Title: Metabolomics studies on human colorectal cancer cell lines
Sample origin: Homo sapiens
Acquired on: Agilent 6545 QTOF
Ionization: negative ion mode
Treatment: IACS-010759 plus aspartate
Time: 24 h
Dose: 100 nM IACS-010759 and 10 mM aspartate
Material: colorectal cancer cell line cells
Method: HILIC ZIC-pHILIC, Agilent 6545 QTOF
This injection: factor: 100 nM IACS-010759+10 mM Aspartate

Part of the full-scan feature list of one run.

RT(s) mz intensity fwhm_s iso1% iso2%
1178 89.025 4.1e3 25 - -
1178 367.126 3.8e3 8 - -
1178 71.025 3.5e3 27 - -
1178 143.035 3.0e3 23 - -
1178 282.053 2.7e3 14 - -
1178 177.056 2.6e3 26 - -
1178 79.019 2.2e3 20 - -
1178 237.143 4.4e3 54 - -
1178 242.051 4.4e3 34 - -
1178 73.041 2.7e3 12 - -
1178 204.056 2.5e3 31 - -
1178 147.029 2.3e3 28 - -
1178 289.068 2.1e3 18 - -
1179 159.030 6.7e3 26 - -
1179 97.030 6.3e3 24 - -
1179 177.040 4.5e3 27 - -
1179 101.036 4.3e3 26 - -
1180 97.042 3.1e3 26 - -
1180 156.959 2.4e3 13 - -
1180 299.011 2.3e3 27 - -
1180 338.065 2.1e3 13 - -
1180 93.046 2.0e3 30 - -
1180 282.033 4.6e3 22 - -
1180 205.069 4.0e3 32 - -
1180 223.064 3.8e3 26 - -
1180 322.976 3.0e3 26 - -
1180 113.037 2.4e3 28 - -
1180 69.035 2.0e3 18 - -
1181 611.142 4.6e3 21 34 -
1181 159.045 3.4e3 26 - -
1181 88.013 2.5e3 22 - -
1182 205.052 7.6e3 33 - -
1182 417.095 4.1e3 27 - -
1182 217.011 4.0e3 22 - -
1182 217.029 3.7e3 27 - -
1182 85.041 3.6e3 26 - -
1182 182.064 2.8e3 21 - -
1182 239.158 2.4e3 51 - -
1182 125.038 1.0e4 26 - -
1182 367.105 7.5e3 18 18 -
1182 71.014 7.1e3 24 - -
1182 141.034 6.0e3 26 - -
1182 113.025 4.7e3 27 - -
1182 73.030 4.0e3 23 - -
1183 162.049 7.9e3 26 - -
1183 101.025 7.3e3 26 - -
1183 257.003 5.3e3 18 - -
1183 162.065 4.4e3 22 - -
1183 129.019 3.7e3 26 - -
1183 118.051 2.8e3 32 - -
1184 78.977 2.9e3 16 - -
1184 267.159 2.3e3 45 - -
1184 223.045 7.6e3 28 13 -
1184 257.029 3.5e3 25 - -
1184 83.015 3.2e3 25 - -
1184 126.028 2.3e3 26 - -
1185 81.047 2.2e3 34 - -
1186 338.948 2.6e3 19 - -
1187 237.143 4.0e3 49 - -
1187 255.232 2.3e3 32 - -
1188 352.097 2.6e3 11 - -
1192 244.905 3.0e3 62 - -
1192 562.899 2.2e3 6 - -
1194 115.921 3.8e3 83 - -
1194 258.940 4.1e3 60 - -
1195 435.081 2.2e3 70 - -
1197 382.817 2.3e3 32 - -
1198 326.851 3.2e3 28 - -
1198 139.015 2.0e3 60 - -
1199 234.922 2.7e3 34 - -
1199 242.979 2.1e3 69 - -
1199 260.899 2.1e3 5 - -
1199 204.913 6.8e3 41 - -
1199 448.787 2.0e3 20 - -
1200 342.825 4.8e3 34 - -
1200 260.879 4.2e3 36 - -
1200 204.930 3.4e3 34 - -
1200 281.002 2.0e3 10 - -
1201 78.969 4.6e3 72 - -
1201 342.846 2.5e3 20 - -
1201 603.986 2.1e3 13 - -
1202 166.054 2.6e3 66 - -
1203 337.926 3.3e3 37 - -
1203 482.960 2.5e3 20 - -
1203 352.097 2.2e3 26 - -
1204 257.924 2.4e3 45 - -
1206 464.762 2.9e3 36 - -
1206 306.097 2.4e3 30 - -
1207 120.053 4.8e3 60 - -
1208 560.899 4.1e3 7 - -
1210 138.942 8.0e3 127 - -
1210 199.954 2.1e3 32 - -
1213 138.956 4.1e3 128 - -
1214 398.791 3.4e3 115 - -
1215 398.813 2.0e3 30 - -
1217 220.887 1.0e4 119 - -
1217 220.905 5.7e3 120 - -
1217 174.956 3.4e3 20 - -
1217 342.847 2.2e3 9 - -
1217 255.232 2.1e3 29 - -
1217 281.003 2.0e3 45 - -
1221 276.853 6.6e3 108 - -
1222 458.754 2.1e3 69 - -
1222 358.820 3.5e3 47 - -
1223 278.852 2.0e3 33 - -
1224 414.788 2.2e3 16 - -
1224 257.925 2.1e3 27 - -
1224 120.053 4.4e3 7 - -
1225 603.987 2.0e3 4 - -
1227 360.797 2.6e3 45 - -
1230 480.736 3.4e3 96 - -
1232 560.899 3.1e3 37 - -
1232 352.097 2.0e3 9 - -
1233 336.816 2.4e3 25 - -
1234 374.796 2.9e3 34 - -
1234 430.739 2.8e3 54 - -
1235 236.908 2.2e3 7 - -
1236 414.765 4.5e3 84 - -
1236 156.914 2.1e3 51 - -
1236 596.668 2.0e3 27 - -
1236 416.763 2.0e3 48 - -
1238 496.710 3.6e3 74 - -
1238 162.949 2.6e3 73 - -
1239 85.030 3.7e3 24 - -
1239 496.737 2.3e3 9 - -
1240 512.684 2.3e3 39 - -
1240 236.879 7.5e3 74 - -
1241 358.798 6.6e3 93 - -
1241 129.019 3.3e3 22 - -
1241 414.788 2.1e3 8 - -
1242 292.847 2.9e3 38 - -
1242 474.729 2.3e3 57 - -
1242 85.041 2.2e3 22 - -
1244 337.926 2.5e3 42 - -
1244 238.878 2.0e3 20 - -
1245 111.009 6.2e3 22 - -
1245 374.772 6.0e3 64 - -
1246 154.915 9.8e3 74 - -
1247 72.970 7.5e3 72 - -
1247 173.008 2.7e3 26 - -
1247 292.827 5.9e3 72 - -
1248 116.973 6.0e3 95 - -
1248 111.022 3.4e3 24 - -
1248 87.009 2.6e3 20 - -
1248 294.825 2.5e3 66 - -
1248 78.978 2.5e3 45 - -
1248 155.066 2.0e3 18 - -
1249 336.817 2.8e3 37 - -
1250 192.023 2.9e3 24 - -
1252 72.981 3.9e3 74 - -
1252 222.885 2.0e3 67 - -
1253 96.960 8.1e3 24 - -
1253 237.142 2.7e3 8 - -
1253 238.878 2.3e3 36 - -
1255 134.916 2.6e3 27 - -
1256 376.770 2.8e3 59 - -
1256 596.665 2.1e3 22 - -
1257 238.859 3.8e3 56 - -
1257 306.097 2.3e3 26 - -
1257 166.056 2.3e3 10 - -
1258 120.053 4.3e3 16 - -
1258 360.796 3.0e3 43 - -
1261 292.847 2.8e3 39 - -
1261 422.088 2.1e3 14 - -
1262 276.873 3.2e3 113 - -
1265 1047.904 3.0e3 200 - -
1266 259.015 2.8e3 5 - -
1268 374.794 2.2e3 5 - -
1269 358.819 2.9e3 5 - -
1271 156.944 2.1e3 31 - -
1273 155.066 2.2e3 44 - -
1277 358.821 3.0e3 28 - -
1281 417.095 2.4e3 7 - -
1284 174.957 3.5e3 47 - -
1286 259.012 8.2e3 23 - -
1286 259.031 4.3e3 26 - -
1286 78.977 2.5e3 24 - -
1288 156.958 2.0e3 5 - -
1290 464.767 2.0e3 5 - -
1291 166.054 2.6e3 65 - -
1292 257.925 2.4e3 47 - -
1293 352.098 3.0e3 11 - -
1295 560.899 2.9e3 14 - -
1295 144.975 3.1e3 40 - -
1298 480.737 2.0e3 12 - -
1299 342.846 2.2e3 49 - -
1301 139.014 2.0e3 29 - -
1301 100.986 2.8e3 69 - -
1301 394.998 2.3e3 14 - -
1304 382.817 2.3e3 40 - -
1304 603.987 2.3e3 13 - -
1309 579.027 4.2e3 20 25 -
1310 239.158 2.0e3 21 - -
1311 120.053 5.5e3 49 - -
1311 326.851 3.3e3 48 - -
1311 188.981 5.9e3 180 - -
1311 96.990 4.7e3 5 - -
1311 337.926 2.5e3 6 - -
1312 197.958 3.9e3 227 - -
1312 156.960 2.8e3 3 - -
